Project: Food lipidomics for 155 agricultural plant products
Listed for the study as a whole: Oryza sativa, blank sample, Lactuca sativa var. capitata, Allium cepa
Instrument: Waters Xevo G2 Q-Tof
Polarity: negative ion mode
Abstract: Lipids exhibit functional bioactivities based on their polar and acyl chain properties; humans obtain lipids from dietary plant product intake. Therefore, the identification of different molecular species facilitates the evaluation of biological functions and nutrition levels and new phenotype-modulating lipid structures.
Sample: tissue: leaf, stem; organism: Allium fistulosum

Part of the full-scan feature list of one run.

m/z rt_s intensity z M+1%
832.6083 299 5.4e2 - -
221.8391 299 4.9e2 - -
578.4696 299 3.3e2 - -
195.8095 299 3.0e2 - -
649.5018 299 7.3e2 - -
804.5847 299 3.9e2 - -
971.5422 299 3.4e2 - -
134.8934 299 2.1e2 - -
180.8428 300 7.1e2 - -
926.6161 301 5.0e2 - -
781.6098 301 2.5e2 - -
880.5689 302 5.7e2 - -
896.5574 302 2.0e2 - -
875.6589 302 5.7e2 - -
923.4761 302 5.6e2 - -
856.5364 302 3.2e2 - -
219.8460 302 2.9e2 - -
921.4625 303 6.9e2 - -
661.5334 303 5.6e2 - -
891.6454 303 4.8e2 - -
693.4348 303 3.9e2 - -
1591.2887 303 3.5e2 1 84
324.7200 303 2.5e2 - -
986.5036 303 2.5e2 - -
597.4617 303 2.3e2 - -
529.4286 303 4.6e2 - -
142.8829 303 3.7e2 - -
987.5304 303 3.2e2 - -
797.5943 303 2.6e2 - -
786.6408 303 2.3e2 - -
956.5489 303 2.2e2 - -
134.0401 303 1.9e2 - -
774.6015 304 5.1e2 - -
845.6006 304 5.1e2 - -
998.5150 304 4.5e2 - -
671.4679 304 4.1e2 - -
691.4321 304 3.8e2 - -
801.5976 304 1.9e2 - -
670.4637 304 3.5e2 - -
596.5249 304 2.7e2 - -
